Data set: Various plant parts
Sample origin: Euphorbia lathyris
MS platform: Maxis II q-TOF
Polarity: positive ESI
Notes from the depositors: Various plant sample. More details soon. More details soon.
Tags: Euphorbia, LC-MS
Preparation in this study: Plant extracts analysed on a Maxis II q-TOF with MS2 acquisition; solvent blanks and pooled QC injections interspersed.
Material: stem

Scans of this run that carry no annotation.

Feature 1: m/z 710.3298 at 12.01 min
Abundant (above 50% of base peak)	393.1653 515.2034 710.3351
Less abundant (10-50%)	102.0908 293.1532 311.1626 333.1414 394.1629 455.1810 456.1833 516.2048
Low abundance (below 10%)	177.1236 265.1577 312.1680 334.1496 517.2134

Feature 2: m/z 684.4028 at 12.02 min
Abundant (above 50% of base peak)	311.1628
Less abundant (10-50%)	177.1262 265.1568 283.1667 293.1520 312.1661
Low abundance (below 10%)	107.0491 161.0949 178.1291 227.1048 233.1301 237.1609 247.1465 251.1412 275.1410 294.1552 413.2303 455.2394 607.3615

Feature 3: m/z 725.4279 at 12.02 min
Abundant (above 50% of base peak)	725.4353
Less abundant (10-50%)	346.1614 364.1700
Low abundance (below 10%)	81.0697 83.0197 88.0757 89.0821 91.0688 95.0845 100.0779 151.1112 174.0638 175.1487 210.9683 237.1122 258.8419 265.1618 269.1158 269.1549 285.1514 293.1520 300.1649 311.1652 347.1600 353.1641 365.1879 365.2319 409.3778 471.1468 476.2967 531.1706 536.3330 561.2763 649.4809 723.3386 723.4160

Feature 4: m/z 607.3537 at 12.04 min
Abundant (above 50% of base peak)	177.1255 293.1500
Less abundant (10-50%)	107.0482 178.1342 227.1044 265.1555 283.1672 294.1580 311.1595 409.3772
Low abundance (below 10%)	93.0707 108.0526 121.1042 149.1374 161.0975 175.0686 177.1620 195.1137 197.0960 201.0899 203.1737 205.1902 215.1046 223.1073 237.1640 247.1544 253.1151 260.1221 266.1668 267.1356 275.1378 295.1636 312.1672 395.2219 413.2256 607.3589

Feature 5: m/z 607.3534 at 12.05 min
Abundant (above 50% of base peak)	177.1264 293.1522 311.1631
Less abundant (10-50%)	107.0502 178.1279 191.1830 205.1922 265.1575 283.1681 295.1615 312.1664 409.3790 607.3555
Low abundance (below 10%)	109.0992 121.0673 143.0877 171.0831 171.1155 187.1093 195.1177 203.1000 203.1847 207.1133 208.1204 209.0970 211.1127 223.1063 227.1031 232.1378 247.1511 251.1017 267.1399 267.1673 275.1399 329.1653 413.2345

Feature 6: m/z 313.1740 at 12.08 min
Abundant (above 50% of base peak)	171.0777 295.1665
Less abundant (10-50%)	110.1056 121.0652 123.0816 131.0788 149.0912 173.1357 182.1041 189.1225 193.1025 195.1155 197.1263 199.0714 201.0937 207.1109 209.0916 211.1077 217.1178 217.1663 223.1062 235.1071 236.1062 239.1799 245.1174 249.1611 252.8926 253.1120 255.1321 263.1357 267.1590 267.1780 276.2819 277.1579 285.1874 296.1674

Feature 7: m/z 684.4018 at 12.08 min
Abundant (above 50% of base peak)	311.1623
Less abundant (10-50%)	177.1260 265.1562 283.1671 293.1515 312.1656
Low abundance (below 10%)	107.0482 161.0945 227.1039 233.1294 237.1625 247.1469 251.1400 275.1408 294.1537 371.1833 413.2305 607.3586

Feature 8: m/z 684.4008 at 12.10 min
Abundant (above 50% of base peak)	311.1617
Less abundant (10-50%)	177.1254 265.1570 275.1423 293.1507 312.1649
Low abundance (below 10%)	107.0480 161.0958 178.1288 227.1064 233.1295 247.1462 251.1410 283.1651 294.1545 371.1852 413.2304 455.2398 607.3622

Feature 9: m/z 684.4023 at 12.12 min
Abundant (above 50% of base peak)	311.1619
Less abundant (10-50%)	177.1261 265.1565 275.1392 283.1679 293.1510 312.1664
Low abundance (below 10%)	107.0492 161.0953 223.1096 227.1049 233.1301 237.1669 247.1469 251.1420 294.1539 395.2195 413.2257 607.3595

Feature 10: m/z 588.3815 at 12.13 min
Abundant (above 50% of base peak)	313.1772
Less abundant (10-50%)	267.1730 295.1655 314.1824
Low abundance (below 10%)	211.1127 225.1261 277.1554 296.1709

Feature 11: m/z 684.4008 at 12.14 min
Abundant (above 50% of base peak)	311.1611
Less abundant (10-50%)	107.0492 177.1248 265.1557 275.1415 293.1520 312.1657
Low abundance (below 10%)	227.1046 233.1298 247.1499 251.1389 266.1573 283.1670 294.1550 353.1710 395.2195 607.3577

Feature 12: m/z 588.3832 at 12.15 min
Abundant (above 50% of base peak)	313.1775
Less abundant (10-50%)	267.1720 295.1665 314.1796
Low abundance (below 10%)	225.1268 253.1197 277.1566 285.1825 296.1704

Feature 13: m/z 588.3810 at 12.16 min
Abundant (above 50% of base peak)	313.1771
Less abundant (10-50%)	267.1723 295.1674 314.1812
Low abundance (below 10%)	211.1086 225.1237 277.1545 285.1799

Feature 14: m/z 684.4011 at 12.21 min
Abundant (above 50% of base peak)	311.1624
Less abundant (10-50%)	177.1261 265.1564 293.1517 312.1649
Low abundance (below 10%)	107.0484 161.0949 233.1310 237.1617 247.1467 251.1401 275.1407 283.1668 294.1544 413.2305 455.2419 607.3604

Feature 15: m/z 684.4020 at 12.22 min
Abundant (above 50% of base peak)	311.1625
Less abundant (10-50%)	177.1259 265.1561 275.1417 283.1664 293.1516 312.1655
Low abundance (below 10%)	107.0482 161.0948 178.1288 227.1053 233.1308 237.1609 247.1464 251.1414 294.1543 371.1832 413.2303 455.2388 607.3591

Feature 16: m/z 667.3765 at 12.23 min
Abundant (above 50% of base peak)	177.1260 311.1624
Less abundant (10-50%)	107.0491 247.1462 265.1566 275.1404 283.1657 293.1500 312.1648
Low abundance (below 10%)	99.0795 117.0906 135.0793 161.0952 166.1245 175.1289 178.1297 185.0982 195.1124 209.0935 217.0841 223.1122 233.1309 233.1732 237.1606 251.1037 251.1425 293.1917 294.1542 455.2414

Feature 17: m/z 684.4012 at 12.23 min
Abundant (above 50% of base peak)	311.1626
Less abundant (10-50%)	107.0485 177.1261 265.1568 275.1411 283.1670 293.1516 312.1653
Low abundance (below 10%)	161.0952 227.1040 233.1305 237.1621 247.1455 251.1407 294.1552 413.2302 455.2406 607.3602

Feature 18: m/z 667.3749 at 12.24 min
Abundant (above 50% of base peak)	311.1618
Less abundant (10-50%)	107.0487 177.1252 247.1455 265.1564 275.1413 283.1656 293.1520 312.1658
Low abundance (below 10%)	108.0858 117.0886 157.1214 161.0932 173.0973 175.1302 178.1307 195.1170 201.0904 223.1134 227.1056 233.1729 237.1625 251.1427 266.1617 267.1353 294.1546 353.1730 413.2290

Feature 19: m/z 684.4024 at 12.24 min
Abundant (above 50% of base peak)	311.1627
Less abundant (10-50%)	177.1263 265.1568 275.1412 283.1672 293.1519 312.1656
Low abundance (below 10%)	107.0484 161.0949 178.1289 227.1046 233.1302 237.1615 247.1461 251.1405 294.1546 395.2195 413.2307 455.2406 607.3611

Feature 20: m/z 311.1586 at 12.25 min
Abundant (above 50% of base peak)	293.1558 295.1693 311.1602
Less abundant (10-50%)	83.0514 107.0820 109.1004 123.0390 123.0790 143.0860 147.0775 149.0642 155.0892 157.0946 161.0994 171.0877 171.1149 173.0895 173.1284 175.0763 181.0837 189.0518 189.0915 197.1290 199.0742 205.0977 207.1145 223.1467 225.0951 225.1186 232.1264 247.1430 251.1136 265.1557 271.1532 275.1422 283.1696

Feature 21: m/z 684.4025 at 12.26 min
Abundant (above 50% of base peak)	311.1628
Less abundant (10-50%)	177.1262 265.1569 275.1414 283.1676 293.1520 312.1659
Low abundance (below 10%)	107.0485 161.0948 178.1295 227.1050 233.1307 237.1626 247.1466 251.1409 294.1553 413.2312 455.2395 607.3610

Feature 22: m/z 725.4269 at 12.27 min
Abundant (above 50% of base peak)	725.4360
Less abundant (10-50%)	293.1476
Low abundance (below 10%)	89.0559 95.0846 96.0855 133.0666 175.1090 177.1293 207.1228 208.0193 212.1106 222.0982 225.1363 227.1039 238.1851 247.1465 248.2762 255.1358 265.1580 275.1424 283.1678 294.1697 311.1649 313.1772 346.1633 353.1683 354.1768 356.3399 369.1558 371.1959 395.1798 395.2136 409.3848 537.3160 723.2910 723.3658

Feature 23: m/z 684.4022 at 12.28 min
Abundant (above 50% of base peak)	311.1631
Less abundant (10-50%)	177.1264 265.1570 275.1413 283.1673 293.1523 312.1661
Low abundance (below 10%)	107.0485 161.0947 227.1051 233.1314 237.1625 247.1467 251.1413 294.1555 413.2299 455.2413 607.3610

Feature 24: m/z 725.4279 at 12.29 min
Abundant (above 50% of base peak)	725.4370
Less abundant (10-50%)	293.1537 311.1581 353.1702
Low abundance (below 10%)	93.0656 109.0989 121.0644 129.1097 134.0647 137.1044 157.1045 175.1075 177.1281 186.1010 205.1960 219.2129 221.1408 235.1516 265.1577 267.1206 275.1444 306.2773 307.2724 312.1617 313.1721 346.1615 354.1760 410.3887 425.2502 455.2553 488.2788 515.2687 537.3795 545.2997 631.1456 723.4408

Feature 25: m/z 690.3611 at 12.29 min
Abundant (above 50% of base peak)	495.2335 690.3697
Less abundant (10-50%)	393.1643 435.2126 436.2176 496.2371
Low abundance (below 10%)	311.1603 333.1449 394.1729 497.2435

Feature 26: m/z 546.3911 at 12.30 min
Abundant (above 50% of base peak)	185.0795
Less abundant (10-50%)	139.0746 167.0703 186.0840 225.0751 245.1006 313.1776 355.2098 357.2244
Low abundance (below 10%)	203.0905 226.0784 246.1031 281.1353 282.1400 295.1679 469.3503

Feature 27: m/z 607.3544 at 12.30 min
Abundant (above 50% of base peak)	177.1265 293.1567 311.1595
Less abundant (10-50%)	107.0503 171.0802 175.0728 178.1254 203.1775 227.1087 243.2079 251.0990 267.1320 283.1669 380.1673 395.2071 409.3798 423.2861 604.5789 605.3707 605.5869
Low abundance (below 10%)	81.0681 83.0880 123.0785 135.1140 152.0821 194.1060 201.0890 242.1229 249.1666 265.1520 266.1597 273.2243 275.1368 327.2998 413.2256 417.2775

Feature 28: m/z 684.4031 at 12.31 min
Abundant (above 50% of base peak)	311.1627
Less abundant (10-50%)	177.1258 265.1575 283.1666 293.1519 312.1664
Low abundance (below 10%)	107.0487 178.1293 233.1317 237.1624 247.1464 251.1419 266.1607 275.1409 294.1538 413.2299 455.2410 607.3604

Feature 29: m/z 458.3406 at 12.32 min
Abundant (above 50% of base peak)	157.0484 181.0477 255.1202 311.1827
Less abundant (10-50%)	141.0542 159.0635 199.0585 256.1249 269.1738 271.1884 441.3168
Low abundance (below 10%)	109.0629 158.0514 175.0567 182.0516 270.1742 312.1848 367.2440 381.2944 425.3759 443.3387 443.3855

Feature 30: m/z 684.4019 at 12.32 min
Abundant (above 50% of base peak)	311.1613
Less abundant (10-50%)	177.1260 265.1561 293.1519 294.1555 312.1651
Low abundance (below 10%)	107.0488 161.0935 233.1307 247.1468 251.1393 275.1413 283.1671 311.2039 413.2323 455.2384 607.3583
